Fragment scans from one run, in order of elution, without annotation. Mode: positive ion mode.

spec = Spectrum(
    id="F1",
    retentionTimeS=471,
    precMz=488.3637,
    MZ=[83.9405, 103.8768, 176.1250, 198.9599, 203.1499, 206.0683, 217.8973, 233.1153, 234.1199, 235.1232, 251.1183, 270.0120, 314.0562, 318.2461, 349.1909, 402.1479, 415.7964, 419.2910, 422.0685, 435.2720, 473.3458, 485.3625, 485.3766, 486.3402, 486.3766, 486.8452],
    height=[13, 16, 21, 17, 14, 14, 14, 1000, 114, 43, 13, 17, 14, 15, 18, 14, 16, 14, 14, 16, 14, 14, 19, 24, 37, 15]
)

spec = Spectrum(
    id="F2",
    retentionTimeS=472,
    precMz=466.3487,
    MZ=[47.9159, 145.1145, 189.1598, 193.0772, 205.0477, 207.0029, 213.1574, 249.1274, 266.2576, 289.1548, 294.1913, 301.8188, 309.1698, 314.3205, 328.2710, 341.3036, 370.0859, 377.2549, 401.1118, 423.3122, 425.3391, 447.2100, 449.2856, 452.3932, 463.3443, 463.4214, 464.2794, 464.3485],
    height=[500, 500, 570, 582, 465, 477, 1000, 442, 442, 465, 512, 419, 500, 488, 523, 535, 570, 419, 535, 465, 640, 523, 512, 512, 442, 674, 465, 407]
)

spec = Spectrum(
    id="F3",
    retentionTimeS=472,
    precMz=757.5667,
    MZ=[103.0454, 140.9361, 291.1572, 295.1436, 431.2652, 436.2849, 447.2715, 515.3647, 533.6201, 610.1600, 654.9608, 729.2101, 732.1389, 732.8134, 738.1299, 738.4757, 738.7351, 740.4747, 753.4884, 753.5463, 754.4795, 754.4940, 754.6061, 754.9796, 755.1153, 755.1645, 755.5088, 755.9639],
    height=[421, 415, 352, 610, 352, 428, 365, 459, 377, 365, 377, 396, 371, 396, 371, 390, 359, 409, 390, 403, 440, 553, 497, 365, 377, 465, 1000, 465]
)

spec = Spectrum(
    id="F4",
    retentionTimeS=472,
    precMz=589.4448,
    MZ=[109.9209, 163.7997, 167.0710, 212.1269, 223.0586, 233.1204, 270.2375, 290.2175, 296.0531, 315.1579, 323.1819, 330.7690, 331.1442, 333.1674, 333.2225, 334.1710, 335.1947, 336.2161, 371.3187, 412.2519, 434.3283, 447.2967, 455.0279, 528.6476, 576.1789, 586.3798, 587.4048, 587.4146],
    height=[109, 104, 87, 98, 91, 186, 199, 106, 98, 165, 95, 102, 139, 1000, 111, 308, 89, 137, 93, 100, 89, 87, 87, 98, 87, 111, 176, 356]
)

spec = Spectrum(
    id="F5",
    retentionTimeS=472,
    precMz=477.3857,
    MZ=[53.9229, 88.9918, 90.9193, 115.0562, 125.0663, 125.0907, 158.1059, 168.0595, 174.0961, 188.0701, 193.0800, 203.2179, 221.1234, 233.0916, 302.2508, 318.9950, 326.0697, 347.8334, 372.8108, 382.6660, 388.2372, 406.9876, 407.3367, 416.3318, 438.7348, 444.3088, 475.3314, 475.3438],
    height=[778, 708, 736, 472, 458, 570, 805, 514, 1000, 805, 736, 611, 570, 500, 458, 653, 805, 597, 500, 611, 611, 430, 445, 528, 445, 611, 667, 805]
)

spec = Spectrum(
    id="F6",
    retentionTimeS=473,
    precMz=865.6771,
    MZ=[254.1429, 281.1262, 317.1508, 322.2423, 343.1871, 383.2128, 424.3676, 445.3154, 449.0496, 477.3539, 513.3785, 605.3705, 641.2113, 732.1181, 749.4537, 765.4832, 841.2265, 843.5756, 846.0436, 846.2460, 858.9564, 861.5795, 861.8071, 862.5793, 863.5854, 863.6321, 863.7772, 864.1146],
    height=[262, 235, 303, 235, 240, 357, 235, 281, 253, 1000, 262, 262, 244, 244, 258, 299, 253, 240, 253, 281, 244, 484, 262, 462, 534, 353, 276, 326]
)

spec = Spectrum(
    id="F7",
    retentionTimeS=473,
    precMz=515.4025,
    MZ=[141.1132, 148.0710, 168.1059, 177.0896, 223.2517, 225.1693, 233.1158, 234.1157, 235.1367, 251.1118, 261.0430, 261.1455, 262.1474, 262.1783, 263.1420, 267.0434, 291.2042, 429.2935, 431.2941, 443.3118, 450.2345, 461.3488, 463.2729, 486.8232, 495.3635, 498.3910, 512.4688, 513.4135],
    height=[74, 63, 90, 72, 75, 67, 1000, 278, 140, 75, 66, 220, 172, 66, 61, 66, 79, 74, 64, 74, 71, 61, 66, 59, 61, 59, 71, 108]
)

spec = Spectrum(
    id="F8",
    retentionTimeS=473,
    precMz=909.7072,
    MZ=[60.0902, 111.0832, 124.0830, 181.0813, 192.1141, 242.1617, 295.1539, 345.0574, 406.1816, 492.2746, 503.3609, 515.3069, 622.3779, 634.4360, 650.4492, 714.8578, 755.0551, 876.9105, 886.9342, 889.2091, 891.7080, 892.5693, 905.2267, 905.6302, 905.7833, 906.5374, 906.6028, 907.6107],
    height=[403, 374, 367, 396, 424, 417, 410, 374, 374, 374, 511, 388, 403, 417, 482, 374, 396, 424, 424, 381, 374, 489, 396, 381, 467, 388, 1000, 640]
)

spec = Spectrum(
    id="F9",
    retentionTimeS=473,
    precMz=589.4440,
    MZ=[158.0508, 158.9571, 181.0866, 220.1280, 226.2178, 231.1012, 233.9394, 235.1318, 243.1436, 291.2279, 307.1904, 308.1671, 331.1501, 332.1483, 333.1673, 334.1709, 335.1727, 347.2513, 352.1861, 355.2604, 436.3015, 455.3078, 468.3674, 531.3486, 565.3376, 570.5933, 571.1445, 587.3976],
    height=[98, 120, 187, 102, 108, 122, 110, 149, 118, 112, 102, 145, 168, 224, 1000, 270, 158, 149, 116, 114, 106, 104, 108, 104, 104, 102, 104, 467]
)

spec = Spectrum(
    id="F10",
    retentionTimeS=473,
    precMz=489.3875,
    MZ=[105.0719, 119.0427, 121.1040, 137.0025, 144.0886, 161.1004, 185.1255, 191.1588, 200.9480, 219.0878, 221.1826, 229.8061, 233.1156, 234.1154, 234.1420, 235.1313, 251.1339, 262.2427, 278.7904, 350.2854, 374.2289, 375.2683, 421.3253, 450.3484, 469.2931, 486.3557, 487.3469, 487.3651],
    height=[152, 169, 230, 138, 135, 230, 135, 138, 192, 142, 159, 122, 1000, 220, 220, 581, 149, 152, 135, 172, 135, 155, 250, 206, 128, 166, 199, 264]
)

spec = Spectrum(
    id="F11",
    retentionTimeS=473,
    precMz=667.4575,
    MZ=[116.9926, 123.0463, 149.0575, 213.0489, 225.1096, 283.0165, 314.2763, 315.1566, 317.1710, 380.7429, 409.2547, 411.2902, 504.3844, 511.3616, 561.3446, 599.4268, 600.4349, 601.4291, 602.4474, 621.4073, 622.4075, 663.4373, 663.4799, 663.5294, 663.9283, 664.4658, 665.4895, 667.4584],
    height=[90, 67, 68, 71, 66, 67, 72, 71, 91, 75, 81, 65, 77, 66, 70, 1000, 320, 106, 76, 231, 99, 80, 132, 112, 95, 159, 479, 116]
)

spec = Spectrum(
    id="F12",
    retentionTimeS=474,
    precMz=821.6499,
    MZ=[121.0625, 159.0777, 227.0291, 262.2975, 287.1462, 325.1617, 365.2106, 426.7591, 478.3465, 563.3311, 563.3934, 630.9300, 654.4009, 735.4847, 765.0327, 777.5359, 796.5258, 802.5873, 805.7396, 817.5530, 818.4868, 818.5492, 818.7499, 818.8484, 819.0044, 819.2044, 819.5581, 820.0156],
    height=[263, 263, 292, 268, 364, 287, 268, 263, 445, 349, 349, 378, 268, 292, 268, 306, 273, 373, 306, 493, 426, 641, 306, 450, 383, 445, 1000, 325]
)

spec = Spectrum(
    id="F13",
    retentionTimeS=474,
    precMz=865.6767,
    MZ=[151.1088, 337.2049, 365.1901, 465.3596, 480.2640, 503.2997, 519.3076, 530.7986, 557.2812, 569.3046, 579.3117, 607.3387, 620.3652, 663.4922, 706.4448, 717.5292, 744.1768, 838.8635, 840.2313, 846.5468, 861.4902, 861.5890, 861.8887, 862.5859, 863.5579, 863.5790, 863.7245, 864.0534],
    height=[442, 467, 641, 500, 566, 467, 492, 467, 600, 467, 658, 475, 508, 492, 450, 483, 625, 467, 600, 600, 450, 950, 917, 958, 942, 1000, 500, 458]
)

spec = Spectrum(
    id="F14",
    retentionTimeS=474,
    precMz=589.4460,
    MZ=[97.0745, 119.0882, 140.8133, 186.0249, 195.0190, 207.0686, 221.0879, 224.2243, 255.2568, 264.1606, 293.7922, 316.2271, 331.1522, 333.1661, 333.2267, 334.1772, 335.1796, 336.2197, 447.2519, 447.3402, 470.3362, 545.4252, 553.8829, 568.5857, 575.3999, 579.9179, 587.3966, 587.4274],
    height=[203, 210, 192, 185, 182, 182, 217, 241, 178, 185, 210, 178, 412, 1000, 175, 311, 406, 196, 196, 255, 185, 224, 189, 178, 203, 192, 608, 430]
)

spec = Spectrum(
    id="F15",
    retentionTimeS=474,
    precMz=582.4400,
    MZ=[127.0758, 149.0964, 178.0912, 233.1134, 249.1869, 261.1490, 267.1538, 284.2053, 285.1750, 323.1771, 343.2202, 349.1772, 448.1187, 472.3221, 481.2232, 485.8846, 494.6511, 507.3817, 515.3727, 517.3420, 517.3897, 525.3606, 561.7168, 574.5188, 575.6490, 579.3698, 579.4230, 580.4172],
    height=[193, 166, 169, 274, 189, 389, 253, 159, 159, 196, 159, 199, 162, 176, 172, 176, 209, 172, 426, 250, 334, 182, 179, 253, 176, 432, 1000, 672]
)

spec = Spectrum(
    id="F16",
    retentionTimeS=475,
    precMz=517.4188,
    MZ=[79.0191, 88.0208, 109.0646, 118.9906, 132.1124, 133.1063, 143.0521, 155.0923, 157.1047, 162.1420, 163.1234, 164.0008, 207.1774, 233.0794, 233.1135, 234.1147, 235.1301, 261.1468, 262.1512, 262.1976, 263.1531, 439.3222, 447.4075, 456.4796, 459.7186, 514.4131, 515.3542, 515.3897],
    height=[32, 32, 29, 28, 29, 31, 39, 31, 28, 40, 36, 28, 38, 30, 144, 81, 28, 1000, 143, 35, 48, 31, 27, 31, 31, 62, 81, 30]
)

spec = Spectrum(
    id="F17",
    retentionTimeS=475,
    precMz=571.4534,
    MZ=[153.0854, 165.0999, 167.0350, 167.1044, 187.1059, 216.1016, 233.1189, 255.1551, 259.1187, 261.1522, 285.1145, 294.2151, 317.1717, 317.2074, 318.1793, 415.2734, 423.3685, 429.3117, 445.3111, 473.3901, 485.3544, 495.3369, 501.3654, 505.2869, 513.4152, 516.5644, 569.3927, 569.4525],
    height=[473, 391, 418, 482, 527, 391, 436, 409, 427, 427, 536, 391, 1000, 436, 873, 418, 427, 436, 436, 455, 445, 409, 455, 391, 609, 400, 891, 581]
)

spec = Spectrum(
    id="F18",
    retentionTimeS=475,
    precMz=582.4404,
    MZ=[73.9792, 121.1062, 151.0892, 158.9646, 185.0659, 202.9285, 233.1097, 261.1531, 279.1856, 377.3127, 409.3498, 421.3047, 438.7679, 443.3137, 515.3735, 517.3812, 579.4126, 580.4224, 580.8730],
    height=[367, 300, 283, 289, 294, 289, 394, 394, 300, 300, 317, 289, 306, 406, 417, 439, 1000, 717, 300]
)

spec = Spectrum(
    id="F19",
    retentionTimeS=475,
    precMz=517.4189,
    MZ=[45.0113, 63.9724, 105.0658, 105.0800, 111.0801, 123.0419, 128.0617, 145.0991, 161.1382, 163.1157, 167.9125, 188.0237, 221.1500, 229.1072, 233.1139, 246.2262, 258.8243, 261.1468, 262.1499, 263.1470, 263.1721, 264.1331, 391.2482, 485.1397, 502.6663, 514.4227, 515.3673, 515.3826],
    height=[20, 21, 22, 28, 19, 23, 21, 35, 21, 37, 22, 23, 20, 22, 73, 24, 29, 1000, 148, 24, 31, 23, 20, 25, 20, 34, 30, 32]
)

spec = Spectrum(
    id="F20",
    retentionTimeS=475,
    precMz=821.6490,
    MZ=[95.0534, 149.0563, 257.0709, 273.1645, 333.1577, 351.2052, 365.1396, 375.2528, 421.3216, 459.7569, 608.4435, 617.3969, 659.8398, 664.4630, 679.5594, 687.4744, 749.5188, 753.2363, 785.9425, 802.5114, 808.7578, 809.7635, 817.5534, 818.0255, 818.5727, 818.8658, 819.0052, 819.5673],
    height=[243, 294, 243, 243, 302, 315, 490, 255, 349, 243, 264, 268, 255, 268, 281, 251, 268, 264, 277, 251, 255, 277, 498, 515, 541, 375, 272, 1000]
)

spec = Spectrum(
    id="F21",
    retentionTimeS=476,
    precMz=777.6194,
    MZ=[125.0965, 140.0827, 159.1176, 284.8526, 316.2766, 322.2280, 335.1797, 351.2238, 423.3071, 517.0706, 526.0308, 526.8155, 631.4244, 668.7991, 723.9407, 741.5480, 747.8103, 749.2096, 752.0634, 762.4880, 771.1942, 773.5226, 774.5213, 774.9698, 775.5366, 775.6390, 776.1058],
    height=[181, 178, 234, 167, 178, 170, 213, 164, 161, 190, 167, 178, 181, 190, 184, 228, 164, 193, 184, 164, 164, 389, 289, 208, 1000, 292, 228]
)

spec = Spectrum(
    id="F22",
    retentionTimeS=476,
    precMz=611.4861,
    MZ=[95.0922, 107.0872, 135.1121, 154.0613, 162.8898, 194.0926, 213.1649, 222.2662, 234.1310, 301.1807, 313.1616, 316.2766, 333.1660, 342.1526, 351.2201, 394.2354, 409.3739, 423.3439, 436.3802, 477.3667, 547.3932, 565.1389, 574.3857, 581.4029, 582.4067, 608.4294, 609.4300, 609.9009],
    height=[322, 237, 243, 237, 237, 282, 300, 345, 328, 237, 237, 305, 526, 249, 260, 237, 288, 277, 243, 249, 282, 305, 311, 271, 288, 328, 1000, 288]
)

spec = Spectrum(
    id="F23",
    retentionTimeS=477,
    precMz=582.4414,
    MZ=[111.0797, 261.1423, 383.3234, 444.3147, 517.3783, 562.8339, 579.4185, 580.4187],
    height=[394, 394, 475, 400, 406, 400, 1000, 606]
)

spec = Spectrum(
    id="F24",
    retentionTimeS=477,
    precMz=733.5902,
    MZ=[226.9510, 233.0701, 237.1039, 263.1288, 267.1226, 287.8237, 305.1565, 319.1888, 401.2308, 421.2448, 431.2662, 447.2812, 459.2707, 489.2389, 569.8330, 623.4675, 675.4492, 681.8314, 699.6372, 703.4995, 713.2948, 729.4623, 729.5139, 730.4963, 730.8130, 731.4868, 731.5238],
    height=[467, 396, 401, 304, 386, 330, 304, 457, 457, 284, 304, 330, 294, 304, 289, 335, 304, 401, 304, 426, 310, 294, 431, 284, 543, 1000, 1000]
)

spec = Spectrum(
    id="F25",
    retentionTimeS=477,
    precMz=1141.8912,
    MZ=[155.0674, 169.0326, 176.0322, 208.1142, 211.0622, 226.8010, 226.9450, 319.1688, 321.2326, 365.1670, 441.2329, 533.2613, 533.3761, 559.3811, 579.8548, 589.4043, 607.0051, 615.5796, 647.4335, 683.5200, 740.4325, 779.4440, 953.6185, 1005.7987, 1128.0573, 1138.7272, 1139.7933, 1140.0507],
    height=[487, 522, 451, 469, 451, 540, 584, 434, 451, 434, 478, 478, 593, 434, 434, 628, 434, 434, 628, 522, 451, 602, 434, 460, 478, 531, 1000, 522]
)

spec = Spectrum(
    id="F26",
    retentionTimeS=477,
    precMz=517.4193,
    MZ=[77.9619, 99.0496, 105.0698, 109.0630, 119.0860, 129.0763, 159.0981, 184.8900, 187.1493, 190.0961, 197.0765, 199.2431, 223.0940, 233.1104, 249.1428, 261.1459, 262.1451, 263.1587, 319.2292, 359.8249, 361.2766, 395.3810, 451.3335, 475.4558, 493.8064, 499.3722, 514.4014, 515.4189],
    height=[64, 60, 78, 75, 59, 70, 57, 61, 57, 61, 57, 63, 59, 63, 61, 1000, 171, 149, 73, 63, 67, 61, 72, 70, 57, 70, 105, 66]
)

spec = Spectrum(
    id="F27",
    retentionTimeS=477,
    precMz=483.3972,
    MZ=[80.8753, 99.0476, 125.0884, 142.9759, 147.1384, 151.0769, 180.1083, 184.9874, 188.0563, 191.7860, 231.0949, 249.1522, 278.2227, 334.1370, 344.2633, 345.6594, 351.1454, 352.2343, 377.0266, 398.3521, 400.2794, 430.0474, 441.3301, 470.2927, 480.3836, 481.2511, 481.3624, 481.5632],
    height=[444, 510, 417, 370, 389, 361, 454, 343, 389, 343, 546, 463, 389, 370, 343, 408, 361, 352, 435, 444, 343, 370, 694, 621, 519, 380, 1000, 343]
)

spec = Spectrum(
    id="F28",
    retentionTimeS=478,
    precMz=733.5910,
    MZ=[211.0881, 221.0788, 233.0751, 307.1517, 319.1523, 333.2178, 337.0986, 359.1932, 377.2195, 402.2354, 405.2278, 419.2393, 425.1744, 478.3535, 503.2990, 591.3527, 593.4238, 623.4602, 645.4504, 663.4840, 665.4672, 673.4925, 674.4467, 699.9420, 718.3489, 731.5149, 731.5924, 731.6813],
    height=[298, 248, 237, 285, 210, 258, 275, 210, 220, 339, 231, 214, 207, 417, 264, 210, 214, 227, 207, 207, 217, 261, 231, 231, 224, 1000, 227, 326]
)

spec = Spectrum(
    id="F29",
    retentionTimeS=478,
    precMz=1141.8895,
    MZ=[244.1708, 265.9652, 273.1840, 295.1534, 324.2404, 349.1693, 395.2306, 419.1600, 449.3187, 533.3822, 543.4069, 549.3705, 577.4150, 587.3921, 589.4010, 616.4209, 619.4485, 632.5386, 659.4744, 816.8857, 859.1185, 896.4101, 911.5761, 1034.7686, 1137.6902, 1138.7148, 1139.6973, 1139.7885],
    height=[500, 472, 519, 584, 509, 546, 500, 472, 472, 472, 852, 509, 630, 630, 602, 482, 472, 472, 500, 500, 482, 778, 565, 482, 509, 1000, 602, 936]
)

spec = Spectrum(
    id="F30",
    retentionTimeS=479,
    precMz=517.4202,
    MZ=[47.9213, 73.0312, 93.0687, 111.0767, 121.0820, 122.0709, 130.0836, 135.0796, 158.8266, 163.1066, 203.1241, 233.1277, 233.1975, 235.1298, 242.9015, 259.1419, 261.1463, 262.1482, 262.2939, 263.1295, 263.1590, 275.1575, 376.2778, 411.2788, 514.4068, 515.3520, 515.3705, 515.3818],
    height=[23, 40, 35, 29, 25, 26, 31, 25, 27, 26, 26, 28, 28, 30, 27, 24, 1000, 203, 25, 31, 31, 25, 25, 24, 26, 60, 25, 70]
)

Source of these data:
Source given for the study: LapTop
Mass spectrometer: maXis
Study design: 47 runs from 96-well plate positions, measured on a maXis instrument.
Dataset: LapTop v2
